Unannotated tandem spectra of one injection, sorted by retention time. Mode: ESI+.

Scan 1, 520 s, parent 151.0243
65.9755 24 | 81.0704 36 | 95.0494 47 | 95.0859 52 | 100.0246 29 | 109.0650 45 | 128.0203 38 | 133.1205 27 | 151.0245 100

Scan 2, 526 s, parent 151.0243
57.0703 29 | 71.9840 33 | 89.9785 28 | 95.0857 43 | 109.0651 50 | 112.0380 36 | 123.0806 62 | 128.0193 41 | 151.0245 100

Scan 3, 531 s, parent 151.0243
60.0447 26 | 81.0702 32 | 93.0707 24 | 95.0501 42 | 95.0861 72 | 109.0656 36 | 123.0805 38 | 128.0195 60 | 151.0244 100

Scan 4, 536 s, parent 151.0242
59.9397 22 | 68.0951 22 | 73.0473 20 | 95.0863 31 | 105.0701 32 | 109.0652 22 | 109.1014 43 | 123.0802 23 | 128.0199 31 | 151.0241 100

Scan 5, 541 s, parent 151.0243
81.0704 36 | 95.0862 38 | 100.0248 27 | 105.0033 26 | 109.1009 24 | 128.0192 35 | 151.0241 100

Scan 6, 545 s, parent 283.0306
164.7957 4 | 266.9990 16 | 268.9776 100

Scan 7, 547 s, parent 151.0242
67.0547 33 | 81.0704 41 | 86.8997 24 | 91.0581 24 | 95.0859 40 | 100.0246 31 | 100.0863 22 | 109.0649 41 | 123.0808 29 | 128.0200 33 | 151.0246 100

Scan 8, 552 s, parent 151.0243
63.0820 17 | 81.0703 28 | 95.0859 38 | 105.0703 30 | 109.0647 24 | 118.0352 21 | 123.0803 21 | 133.1013 22 | 151.0240 100

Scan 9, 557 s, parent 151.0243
81.0704 70 | 91.0577 31 | 95.0497 28 | 95.0860 47 | 105.0705 37 | 107.0859 48 | 109.0654 42 | 109.1015 30 | 128.0194 35 | 151.0244 100

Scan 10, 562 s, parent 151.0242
69.9407 29 | 71.9940 30 | 81.0699 50 | 93.0704 39 | 95.0856 44 | 100.0248 28 | 109.0646 39 | 109.1012 42 | 128.0199 45 | 136.1745 26 | 146.0297 36 | 151.0240 100

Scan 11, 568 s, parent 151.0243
50.9940 34 | 57.0343 35 | 81.0706 36 | 95.0862 76 | 100.0248 37 | 105.0702 53 | 107.0499 33 | 107.0857 52 | 109.0654 44 | 123.1167 35 | 151.0247 100

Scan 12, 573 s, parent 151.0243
81.0703 58 | 95.0857 53 | 100.0237 30 | 109.0652 42 | 109.1015 39 | 128.0190 35 | 151.0241 100

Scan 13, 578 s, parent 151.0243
67.0550 37 | 81.0704 45 | 87.9174 25 | 95.0860 39 | 100.0246 53 | 109.0653 60 | 128.0193 37 | 151.0243 100

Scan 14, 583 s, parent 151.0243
79.0551 28 | 81.0707 34 | 82.0145 26 | 95.0857 66 | 105.0700 26 | 109.0650 54 | 128.0193 31 | 133.1010 26 | 151.0244 100

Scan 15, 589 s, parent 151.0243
67.0549 34 | 81.0703 58 | 86.9929 28 | 95.0484 37 | 95.0857 54 | 100.0242 34 | 105.0703 43 | 109.0652 32 | 109.1015 32 | 128.0196 31 | 151.0242 100

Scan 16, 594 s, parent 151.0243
81.0699 27 | 88.9080 29 | 95.0859 73 | 107.0861 28 | 109.0650 51 | 109.1016 50 | 123.0807 57 | 126.8908 28 | 128.0189 54 | 151.0244 100

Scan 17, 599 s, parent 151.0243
53.9991 32 | 67.0547 63 | 81.0705 65 | 89.9421 34 | 93.0706 51 | 95.0859 77 | 109.0653 89 | 109.1020 35 | 123.0462 29 | 123.0806 55 | 128.0194 60 | 133.1021 52 | 151.0245 100

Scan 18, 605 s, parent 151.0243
65.0480 23 | 67.0552 21 | 78.0096 23 | 81.0703 41 | 95.0862 29 | 105.0704 31 | 107.0861 30 | 128.0195 64 | 151.0247 100

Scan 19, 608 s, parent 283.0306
219.9101 6 | 219.9304 4 | 266.9990 14 | 268.9454 7 | 268.9777 100

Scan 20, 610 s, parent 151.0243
81.0708 25 | 95.0499 27 | 95.0861 37 | 100.0245 32 | 105.0033 27 | 105.0707 45 | 109.0651 46 | 118.0353 28 | 123.0796 29 | 128.0197 63 | 151.0245 100

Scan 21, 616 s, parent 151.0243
67.0546 21 | 73.0469 25 | 81.0702 46 | 95.0857 47 | 100.0252 25 | 105.0700 30 | 107.0860 24 | 109.0649 29 | 123.1167 24 | 128.0195 51 | 151.0239 100

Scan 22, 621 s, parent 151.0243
67.0550 33 | 81.0706 58 | 95.0858 66 | 105.0704 50 | 109.0648 55 | 123.0808 54 | 128.0190 51 | 151.0240 100

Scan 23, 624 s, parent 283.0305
57.0706 5 | 97.1024 5 | 194.0131 4 | 219.9174 13 | 266.9993 13 | 268.9780 100

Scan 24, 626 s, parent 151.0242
67.0551 29 | 81.0701 39 | 95.0861 36 | 100.0250 26 | 105.0038 25 | 105.0700 23 | 109.0646 36 | 109.1014 45 | 110.8963 19 | 123.0801 37 | 128.0190 37 | 151.0243 100

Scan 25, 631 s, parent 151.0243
61.9112 42 | 67.0548 63 | 81.0705 45 | 93.0704 49 | 95.0855 58 | 109.0648 47 | 109.1015 43 | 128.0196 72 | 151.0244 100

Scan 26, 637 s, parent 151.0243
56.9565 24 | 73.0472 28 | 81.0701 28 | 95.0495 31 | 95.0859 55 | 109.0656 43 | 109.1017 40 | 128.0194 57 | 129.9162 30 | 151.0246 100

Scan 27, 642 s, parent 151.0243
81.0702 68 | 95.0858 65 | 100.0244 34 | 105.0703 35 | 109.0650 63 | 109.1013 60 | 128.0197 62 | 151.0242 100

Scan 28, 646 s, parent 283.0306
57.0705 5 | 65.8920 4 | 74.9562 4 | 156.8244 5 | 224.2336 8 | 266.9992 16 | 268.9779 100

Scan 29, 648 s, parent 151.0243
81.0700 66 | 86.0549 31 | 95.0859 53 | 97.1305 28 | 100.0249 60 | 109.0648 78 | 109.1010 30 | 123.0807 56 | 128.0193 54 | 151.0237 100

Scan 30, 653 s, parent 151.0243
67.0549 49 | 69.0707 24 | 81.0700 51 | 95.0861 55 | 99.0293 26 | 107.0861 45 | 109.0648 31 | 123.0802 38 | 128.0199 28 | 151.0245 100

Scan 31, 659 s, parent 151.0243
81.0705 80 | 83.8997 31 | 95.0858 76 | 100.0237 29 | 105.0040 36 | 105.0700 40 | 109.0646 54 | 128.0196 78 | 146.0297 34 | 151.0242 100

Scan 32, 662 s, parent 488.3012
74.0970 100 | 119.0854 29 | 135.0801 9 | 203.8718 7

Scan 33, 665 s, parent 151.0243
67.0548 36 | 81.0704 41 | 95.0860 37 | 105.0703 41 | 109.0651 33 | 109.1021 34 | 118.0346 29 | 123.0807 48 | 128.0192 30 | 151.0246 100

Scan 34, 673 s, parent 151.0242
67.0550 33 | 81.0703 67 | 82.0144 33 | 93.0707 35 | 95.0861 100 | 100.0248 35 | 105.0698 36 | 109.0653 75 | 109.1014 39 | 120.0949 31 | 128.0201 33 | 129.9165 32 | 151.0245 86

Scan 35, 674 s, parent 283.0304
58.8973 4 | 95.0859 8 | 225.8428 5 | 251.2288 5 | 257.3164 6 | 266.9979 12 | 268.9776 100

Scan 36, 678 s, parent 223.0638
73.0475 3 | 91.0580 2 | 105.0340 20 | 117.0702 18 | 145.0649 100 | 155.0605 4 | 190.0773 2 | 205.1012 18 | 207.0334 3 | 209.0115 5 | 223.0631 11

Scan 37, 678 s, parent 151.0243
56.9212 37 | 67.0549 94 | 81.0705 85 | 93.0697 62 | 95.0860 87 | 100.0248 38 | 105.0708 53 | 107.0860 47 | 109.0647 61 | 109.1012 70 | 123.0802 45 | 128.0193 97 | 146.0305 43 | 151.0251 100

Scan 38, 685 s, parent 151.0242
55.9055 26 | 57.0703 31 | 67.0548 31 | 81.0705 67 | 95.0857 79 | 100.0245 62 | 109.0647 44 | 109.1012 56 | 123.0801 49 | 128.0191 50 | 151.0241 100

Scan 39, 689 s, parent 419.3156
57.0706 52 | 71.0862 100 | 85.1017 50 | 149.0235 98

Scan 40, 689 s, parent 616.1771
61.9058 3 | 154.0374 2 | 245.0062 2 | 254.8649 2 | 497.1455 3 | 498.1488 39 | 557.1631 94 | 616.1765 100

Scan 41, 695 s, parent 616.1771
61.9057 5 | 498.1491 44 | 557.1635 99 | 613.3171 3 | 616.1769 100

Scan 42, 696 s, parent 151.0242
67.0549 48 | 81.0705 65 | 89.9439 36 | 95.0859 87 | 105.0701 49 | 107.0862 35 | 109.0651 94 | 109.1013 54 | 118.0364 49 | 119.9594 36 | 123.0810 41 | 128.0199 77 | 151.0243 100

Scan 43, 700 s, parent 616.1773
60.9267 5 | 143.9140 5 | 163.8223 8 | 218.9882 11 | 219.0124 11 | 303.3297 7 | 498.1512 40 | 500.8643 7 | 557.1627 100 | 580.8437 6 | 616.1766 98

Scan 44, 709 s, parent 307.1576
197.0126 29 | 198.9904 18 | 213.0065 41 | 214.9857 39 | 218.9278 21 | 225.0426 20 | 229.0017 100 | 232.9968 16 | 239.0595 10 | 241.0381 21 | 247.0121 23 | 255.0533 14 | 257.0321 19 | 307.1570 16

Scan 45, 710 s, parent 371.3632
57.0706 11 | 73.0474 16 | 74.0970 100 | 91.0579 33 | 111.0435 2 | 129.0549 2 | 147.0657 2 | 167.0549 2 | 268.9778 4 | 285.0093 18 | 299.0606 4 | 303.3354 2 | 355.0692 3

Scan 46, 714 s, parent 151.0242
67.0551 32 | 81.0704 56 | 95.0859 74 | 109.0649 62 | 123.0803 51 | 128.0195 91 | 151.0249 100

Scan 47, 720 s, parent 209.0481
56.9743 47 | 67.9804 45 | 97.0650 41 | 107.0858 56 | 166.9000 42 | 202.0066 39 | 203.9380 100 | 209.0476 91

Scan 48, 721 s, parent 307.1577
197.0112 30 | 198.9912 19 | 213.0068 40 | 214.9861 46 | 225.0428 16 | 229.0016 100 | 232.9967 14 | 239.0586 13 | 241.0377 16 | 247.0113 22 | 255.0525 13 | 257.0322 15 | 289.1084 8 | 307.1573 11

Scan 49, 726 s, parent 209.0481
69.0704 52 | 81.0707 56 | 203.9390 100 | 209.0475 83

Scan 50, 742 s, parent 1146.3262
91.0579 75 | 149.0450 9 | 167.0560 38 | 225.0425 40 | 239.0945 16 | 268.9777 9 | 281.0494 10 | 285.0095 100 | 299.0612 86 | 342.9965 11 | 344.9756 12 | 355.0693 99 | 359.0280 96 | 429.0893 14

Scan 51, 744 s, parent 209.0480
150.0312 41 | 209.0482 100

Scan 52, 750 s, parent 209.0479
101.0869 50 | 203.9378 58 | 209.0481 100

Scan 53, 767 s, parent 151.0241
67.0548 80 | 81.0704 83 | 93.0704 38 | 95.0858 100 | 100.0247 47 | 107.0862 33 | 109.0651 54 | 109.1017 49 | 128.0188 72 | 140.8749 28 | 151.0244 64

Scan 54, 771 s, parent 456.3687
153.0030 19 | 155.0188 22 | 171.0140 100 | 197.0657 27 | 303.3452 12 | 415.4700 5

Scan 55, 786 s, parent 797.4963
93.0705 4 | 105.0702 4 | 119.0858 4 | 133.1017 4 | 141.0527 4 | 145.1014 5 | 157.1014 3 | 173.1335 3 | 215.0889 100 | 499.3185 5 | 513.3377 3 | 605.3953 33 | 607.4120 3 | 797.4967 26

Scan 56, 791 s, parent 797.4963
105.0708 5 | 107.0857 4 | 119.0864 5 | 121.1019 6 | 193.0617 3 | 215.0889 100 | 499.3162 6 | 513.3329 5 | 605.3977 32 | 607.4053 6 | 797.4983 30

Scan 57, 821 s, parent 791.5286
74.0969 8 | 85.8767 5 | 303.3421 16 | 497.3089 30 | 535.2891 9 | 791.5276 100

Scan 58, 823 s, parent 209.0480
57.0310 33 | 179.0846 70 | 194.1088 100 | 209.0467 64

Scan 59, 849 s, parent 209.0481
53.9584 83 | 194.1083 100 | 209.0473 91

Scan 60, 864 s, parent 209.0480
128.0374 46 | 191.8392 54 | 209.0483 100

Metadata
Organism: Synechocystis sp. PCC 6803 substr. GT-T
Acquired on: Q Exactive HF
Study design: Twenty cyanobacterial strains were grown in shaking flasks to build reference metabolomes for microbeMASST. Supernatants were extracted by solid phase extraction and cell pellets with 80% methanol, so each strain is measured in two extract types.
This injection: extract: 80% methanol; setting: shaking flask culture; material: cell pellet
Data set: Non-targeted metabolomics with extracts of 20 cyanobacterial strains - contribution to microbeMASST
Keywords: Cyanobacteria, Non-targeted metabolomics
